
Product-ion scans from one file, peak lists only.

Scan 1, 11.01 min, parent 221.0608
strong (>30%): 177.0710
medium (5-30%): 221.0608
